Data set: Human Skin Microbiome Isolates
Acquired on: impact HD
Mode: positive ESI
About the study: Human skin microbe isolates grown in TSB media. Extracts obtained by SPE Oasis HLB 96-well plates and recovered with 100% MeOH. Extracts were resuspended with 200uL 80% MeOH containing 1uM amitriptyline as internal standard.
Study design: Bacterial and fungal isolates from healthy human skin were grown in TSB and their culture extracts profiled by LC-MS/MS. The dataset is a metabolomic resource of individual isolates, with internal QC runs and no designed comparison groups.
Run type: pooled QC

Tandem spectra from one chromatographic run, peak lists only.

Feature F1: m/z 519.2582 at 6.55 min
mass/charge	519.260	517.377	385.169	242.831	184.870	104.963	80.917
RA	999	22	21	25	144	21	22

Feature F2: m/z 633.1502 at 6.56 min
mass/charge	633.149	447.105	361.015	360.020	359.065	359.017	358.057	357.060	356.063	355.057	329.232	301.046	300.052	299.053	286.996	286.003	284.998	281.031	227.023	226.027	225.046	223.045	214.949	207.022	200.935	184.866	104.965	73.016
RA	999	6	10	9	7	8	13	44	16	17	12	17	10	9	7	7	14	5	9	9	12	27	13	5	9	10	10	9

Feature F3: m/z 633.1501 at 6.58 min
mass/charge	633.150	371.091	361.017	359.064	359.021	358.054	357.057	356.062	355.061	330.239	329.234	301.052	300.049	299.055	286.995	285.997	284.999	281.041	267.995	226.029	225.039	224.050	223.046	214.951	200.931	184.866	149.022	73.015
RA	999	7	12	8	9	6	38	28	29	14	49	17	13	11	23	9	14	5	6	6	21	11	17	9	6	10	11	12

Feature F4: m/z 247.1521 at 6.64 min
mass/charge	165.092	148.065	125.065	124.061	107.034	83.030
RA	107	221	58	999	50	62

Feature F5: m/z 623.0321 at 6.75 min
mass/charge	623.032	559.019	558.015	541.005	540.004	478.981	477.984	475.988	457.978	455.983	415.964	413.969	395.960	393.964	353.945	351.951	333.940	331.946	329.948	291.927	290.919	289.931	287.936
RA	999	50	276	101	955	54	355	226	81	200	138	158	38	193	55	69	41	143	42	40	41	87	44

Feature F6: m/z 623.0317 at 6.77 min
mass/charge	623.032	558.016	541.005	540.004	478.984	477.985	475.989	457.980	455.984	415.966	413.971	393.964	373.956	353.949	351.949	349.956	331.945	329.948	290.914	289.932	287.935	274.921	269.925	267.928
RA	938	354	108	999	40	393	269	75	204	136	177	223	58	47	100	47	109	46	59	64	53	60	70	41

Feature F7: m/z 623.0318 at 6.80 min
mass/charge	623.033	559.014	558.016	541.006	540.004	478.983	477.986	475.991	457.980	455.983	415.966	413.972	395.959	393.964	373.956	353.946	352.937	351.952	333.940	331.944	291.926	290.915	289.930	287.936	274.919	269.925	247.918	125.967
RA	985	44	305	132	999	42	388	288	67	191	127	154	62	263	45	58	41	118	54	158	52	52	84	72	58	56	52	51

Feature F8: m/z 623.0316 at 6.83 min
mass/charge	623.031	559.018	558.014	541.007	540.004	478.980	477.985	475.989	457.979	455.983	415.967	413.971	395.962	393.963	373.955	353.948	351.952	349.955	333.941	331.944	329.948	311.937	291.927	290.916	289.932	287.934	269.923	125.966
RA	999	52	319	133	892	42	334	211	80	243	141	168	40	243	46	58	95	46	38	174	59	39	47	47	82	42	46	43

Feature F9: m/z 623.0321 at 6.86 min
mass/charge	623.032	558.014	541.005	540.004	477.984	475.991	457.977	455.983	415.966	413.970	395.960	393.964	373.955	352.936	351.948	331.945	329.949	291.930	290.914	289.930	287.934	247.916	125.965
RA	962	315	122	999	363	213	58	190	123	115	43	273	47	43	89	85	55	41	49	65	48	42	41

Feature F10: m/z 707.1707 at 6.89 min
mass/charge	707.170	705.449	664.458	663.465	608.392	607.386	551.331	495.264	361.015	360.019	359.019	357.061	301.050	254.972	223.050	214.952	200.937	184.871	172.960
RA	999	8	10	11	10	27	23	32	11	8	14	14	13	6	8	8	7	13	6

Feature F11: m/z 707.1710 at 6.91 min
mass/charge	707.170	705.493	664.456	663.454	608.398	607.390	551.327	496.264	495.262	439.200	431.091	373.099	361.015	358.057	357.057	356.059	355.064	346.784	301.046	300.054	299.056	200.934	184.866
RA	999	11	8	19	8	11	24	10	19	10	8	8	13	11	15	10	12	7	7	6	13	6	9

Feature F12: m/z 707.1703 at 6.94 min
mass/charge	707.170	705.392	664.463	663.456	608.391	607.391	552.328	551.328	497.271	496.273	495.265	439.201	359.015	357.056	356.061	355.061	315.185	301.039	225.041	214.951	184.869	172.960	104.964	64.945
RA	999	15	16	30	17	39	21	58	17	17	65	30	15	18	15	19	14	16	20	41	22	16	17	14

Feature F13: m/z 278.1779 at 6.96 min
mass/charge	278.177	233.117	219.098	218.091	206.086	205.084	204.075	203.068	194.082	193.081	192.073	191.066	190.063	180.069	179.067	178.058	155.064	153.046	141.048	129.044	128.038	117.044	115.028	105.041	103.026	91.026	84.050
RA	202	331	95	411	62	273	292	278	62	88	145	999	60	55	204	246	349	68	87	115	55	273	225	300	104	256	65

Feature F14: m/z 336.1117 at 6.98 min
mass/charge	336.112	308.081	186.976	184.870	104.964
RA	999	71	56	144	155

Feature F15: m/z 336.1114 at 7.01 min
mass/charge	336.111	308.077	267.107	184.870	104.965
RA	999	98	38	166	114

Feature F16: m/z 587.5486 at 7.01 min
mass/charge	587.549	585.454	558.011	521.271	520.263	519.259	346.775	184.869	172.963
RA	999	18	25	19	134	399	24	54	17

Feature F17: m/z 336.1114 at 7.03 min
mass/charge	336.110	308.073	185.872	184.869	104.965	90.947
RA	999	53	72	208	111	53

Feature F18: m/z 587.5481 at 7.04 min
mass/charge	587.548	585.444	521.261	520.263	519.258	214.950	184.869	158.941	90.946
RA	999	20	19	140	451	22	38	19	19

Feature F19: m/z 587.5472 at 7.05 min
mass/charge	587.546	585.483	520.259	519.258	346.779	184.870	90.948
RA	999	13	103	305	14	54	12

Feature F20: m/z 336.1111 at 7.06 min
mass/charge	336.112	308.079	184.957	184.869	104.964	92.026
RA	999	100	58	185	170	53

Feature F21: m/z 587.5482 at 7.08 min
mass/charge	587.548	585.526	585.479	585.429	558.013	521.270	520.262	519.258	196.976	184.870	172.962
RA	999	9	15	20	9	19	78	198	9	22	22

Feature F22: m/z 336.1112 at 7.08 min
mass/charge	336.110	309.083	308.078	219.080	184.870	104.963
RA	999	63	76	55	257	123

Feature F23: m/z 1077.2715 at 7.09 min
mass/charge	1077.267	446.108	445.118	431.083	430.085	429.087	416.034	374.086	373.090	372.095	371.094	361.021	360.022	359.019	357.059	356.060	355.062	342.006	341.011	300.054	299.050	286.999	284.999	281.035	239.077	225.027	224.048	214.952
RA	999	50	52	111	113	138	33	49	75	107	169	51	103	194	239	279	571	69	65	81	162	51	89	68	45	34	35	34

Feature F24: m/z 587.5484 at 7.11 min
mass/charge	587.548	585.534	585.437	521.274	520.263	519.260	214.952	186.974	184.867	172.958	158.943	104.964	90.946
RA	999	8	13	11	70	189	8	8	18	12	12	9	8

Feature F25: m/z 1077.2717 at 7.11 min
mass/charge	1077.272	447.119	446.117	445.114	432.080	431.092	430.083	429.080	374.093	373.089	372.095	371.095	361.009	360.022	359.021	357.055	356.064	355.062	302.049	301.048	300.055	299.052	297.073	285.002	281.039	266.984	239.083	223.048
RA	999	100	51	50	63	101	54	99	34	107	81	166	53	108	194	167	268	542	39	40	62	166	47	68	80	40	72	105

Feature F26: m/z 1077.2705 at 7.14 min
mass/charge	1077.270	447.114	446.117	445.111	431.078	430.080	429.081	373.091	372.097	371.094	361.021	360.022	359.022	358.061	357.059	356.062	355.062	343.008	301.048	299.050	297.067	285.992	285.000	282.041	281.039	266.990	225.026	223.046
RA	999	87	114	46	44	113	145	111	139	175	70	153	197	59	247	264	496	53	63	168	58	46	107	56	68	47	64	74

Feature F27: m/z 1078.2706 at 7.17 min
mass/charge	1078.270	447.111	431.079	430.080	429.079	373.092	372.097	371.095	361.017	360.027	359.020	358.062	357.060	356.063	355.061	301.050	300.055	299.054	284.996	281.037	223.045	172.959	106.938
RA	999	58	42	74	52	136	49	111	52	78	75	49	212	134	220	46	52	104	63	43	53	40	38

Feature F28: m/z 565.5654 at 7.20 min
mass/charge	565.566	563.377	563.305	562.370	327.328	312.313	311.303	310.300	309.317	300.295	299.295	283.273	282.266	281.281	240.951	226.860	200.928	184.870	176.991	172.960	137.035	128.929	90.947
RA	77	64	43	43	142	68	140	934	139	66	165	150	999	155	46	54	40	92	43	56	42	43	54

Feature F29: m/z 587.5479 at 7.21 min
mass/charge	587.547	585.473	521.264	520.260	519.259	240.951	214.948	184.868	104.963
RA	999	8	8	35	122	6	7	11	7

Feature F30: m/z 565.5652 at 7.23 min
mass/charge	565.568	328.327	327.328	311.302	310.300	309.315	300.295	299.294	284.805	284.284	283.271	282.267	281.284	184.872	172.957	158.942	128.929	104.967
RA	87	59	180	145	737	147	50	140	41	59	245	999	150	57	80	62	41	46
